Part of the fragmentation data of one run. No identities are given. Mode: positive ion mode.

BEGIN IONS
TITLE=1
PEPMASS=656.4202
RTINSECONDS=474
656.4211 100
627.9106 3
117.0902 2
419.2309 2
627.4129 2
245.0971 1
361.1842 1
593.3464 1
628.4295 1
596.3863 1
175.1331 1
628.9331 1
313.1913 1
620.9152 1
333.1767 1
654.4911 1
596.0505 1
517.2952 1
651.3783 1
101.0990 1
378.3388 1
477.2625 1
447.2924 1
610.0229 1
309.2292 1
506.3518 1
END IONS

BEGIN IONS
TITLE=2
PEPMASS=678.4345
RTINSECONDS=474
678.4337 100
649.9374 4
649.4308 4
117.0890 3
351.2493 3
175.1339 2
103.0386 2
642.4254 2
108.0833 2
650.4335 2
579.3377 2
347.1667 1
505.3355 1
521.3006 1
643.9128 1
357.2328 1
405.2104 1
673.8851 1
289.1342 1
554.3641 1
637.3812 1
157.1033 1
675.5138 1
675.8321 1
323.2461 1
352.2524 1
621.0792 1
171.1406 1
337.1692 1
618.0870 1
627.3936 1
END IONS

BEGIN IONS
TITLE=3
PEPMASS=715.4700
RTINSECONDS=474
715.4696 100
711.9282 5
678.4327 4
327.2242 4
713.4637 4
373.2401 3
233.1736 3
79.0664 3
654.4227 3
117.0911 3
131.0683 3
144.1008 3
487.3255 2
712.4331 2
133.0853 2
155.0446 2
186.1238 2
108.0826 2
654.7584 2
87.0430 2
645.4037 2
670.4456 2
678.9460 2
397.2469 2
449.8177 2
625.4362 2
134.0934 2
236.2035 2
288.2070 2
360.1846 2
680.7393 2
684.4226 2
339.1835 2
255.0685 2
447.0477 2
600.3887 2
END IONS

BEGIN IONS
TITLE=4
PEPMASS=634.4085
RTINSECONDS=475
634.4084 100
605.9039 3
598.3933 3
605.4051 2
433.2375 2
375.1990 2
317.1553 2
117.0885 2
577.0493 2
606.3994 2
118.0950 2
598.8938 1
255.1543 1
158.9627 1
349.2512 1
181.1203 1
175.1307 1
149.1341 1
249.0969 1
313.1978 1
226.9460 1
251.1846 1
545.3349 1
630.0653 1
87.0532 1
431.7343 1
301.1418 1
335.2528 1
512.3728 1
79.0628 1
632.7528 1
632.8778 1
516.3448 1
548.3494 1
576.7197 1
338.1957 1
END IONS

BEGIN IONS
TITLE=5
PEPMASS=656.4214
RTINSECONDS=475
656.4216 100
627.4150 4
361.1820 2
627.9197 2
477.2722 2
419.2245 1
233.1749 1
117.0910 1
175.1313 1
163.0989 1
115.0743 1
331.2046 1
596.4040 1
630.0115 1
618.5716 1
333.1877 1
303.1377 1
623.4087 1
628.9370 1
87.0435 1
180.0767 1
313.1944 1
651.3904 1
255.1607 1
650.4774 1
606.4245 1
351.2489 1
447.2899 1
195.1441 1
END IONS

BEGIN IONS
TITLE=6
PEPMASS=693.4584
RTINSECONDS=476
693.4571 100
656.9274 5
690.4390 5
339.2208 4
656.4243 4
117.0876 4
331.2100 3
313.2050 3
431.2925 3
689.9170 3
102.1029 3
321.2148 3
684.2043 3
197.1124 3
233.1734 3
691.8696 3
667.4236 2
158.0917 2
667.9277 2
300.8848 2
312.1680 2
244.1643 2
367.2114 2
87.0448 2
365.2355 2
303.2411 2
426.2664 2
581.3887 2
632.9429 2
299.6997 2
615.1352 2
685.6559 2
565.6783 2
516.3359 2
657.4202 2
691.7317 2
END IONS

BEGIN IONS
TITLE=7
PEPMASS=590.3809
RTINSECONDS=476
590.3810 100
554.3704 93
554.8745 47
555.3736 18
555.8735 7
554.4536 6
437.2331 5
131.0667 4
END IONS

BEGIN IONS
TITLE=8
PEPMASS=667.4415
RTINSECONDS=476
637.3796 100
117.0917 95
664.9078 88
405.2060 83
634.3977 80
664.4100 76
347.1662 74
103.0379 69
195.1191 63
331.2250 62
406.2200 61
313.1938 58
389.2444 57
665.4999 57
508.3266 57
579.3314 54
333.2203 54
577.3103 53
634.9104 52
139.0884 50
169.0302 47
505.3253 47
463.2470 47
353.2781 44
107.0837 43
332.2992 42
611.0542 42
447.8959 42
665.6045 41
395.2486 40
137.1330 40
273.1087 40
430.3353 40
END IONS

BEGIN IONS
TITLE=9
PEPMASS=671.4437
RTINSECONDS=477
671.4424 100
634.4081 10
634.9020 9
131.0728 6
635.4036 6
255.1617 6
115.0692 5
668.4201 5
202.1258 5
573.3162 4
145.0690 4
611.3868 4
632.8830 4
275.8027 4
669.4174 4
345.2353 4
463.2483 4
455.3410 4
234.1397 3
109.0303 3
175.1353 3
108.0837 3
620.1597 3
99.0823 3
101.0610 3
275.1536 3
629.1227 3
655.5473 3
103.0855 3
303.1165 3
327.2560 3
132.9907 3
250.1461 3
363.1828 3
383.2085 3
389.2541 3
END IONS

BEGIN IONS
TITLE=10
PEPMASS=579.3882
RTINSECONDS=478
577.3622 100
131.0700 57
577.6965 32
403.2318 25
117.0893 20
447.2888 19
331.2090 19
302.1415 17
301.1422 17
522.6804 16
519.3159 16
327.1829 16
123.0815 15
273.1482 15
577.7945 14
373.2315 14
363.9181 14
214.9801 13
218.1131 13
252.1337 13
575.3293 13
576.6552 13
78.0567 13
305.1828 13
523.6979 13
576.8911 13
141.0625 12
215.1813 12
558.0118 12
103.0743 12
141.1002 12
221.1329 12
443.2562 12
188.0996 12
END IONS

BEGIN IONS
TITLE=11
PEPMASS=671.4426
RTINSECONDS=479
671.4417 100
634.4077 32
634.9121 26
669.4131 13
635.4074 13
605.4071 10
133.0880 9
668.4125 8
669.7474 7
158.1266 7
117.0901 7
375.2004 7
80.0558 6
95.0846 6
132.0752 6
149.1363 6
175.1322 6
115.0926 6
279.2368 6
260.1448 6
625.3932 6
668.9175 6
135.0804 6
378.1118 6
449.2774 6
343.2282 5
432.2424 5
450.7878 5
502.2980 5
175.0322 5
218.2040 5
235.1597 5
361.2366 5
447.7792 5
101.0949 5
255.1987 5
END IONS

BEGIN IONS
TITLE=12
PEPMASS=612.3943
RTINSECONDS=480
612.3948 100
583.3929 10
583.8893 6
175.1336 3
584.3984 3
448.2626 3
389.2105 3
219.1271 2
583.4384 2
331.1702 2
505.3016 2
333.2377 2
279.2343 2
506.3042 2
535.3413 2
123.0859 2
315.1429 2
246.0940 2
215.1724 2
131.0688 1
496.8063 1
331.2563 1
574.4095 1
505.3719 1
577.3802 1
583.3314 1
280.2297 1
354.7048 1
96.0368 1
225.0402 1
552.3578 1
END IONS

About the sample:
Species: Mus musculus
MS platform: maXis
Treatment: 6SL in drinking water
Time: day after treatment: d8
Method: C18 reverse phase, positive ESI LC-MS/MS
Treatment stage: Post-treatment
Material: feces
Keywords: Metabolomics
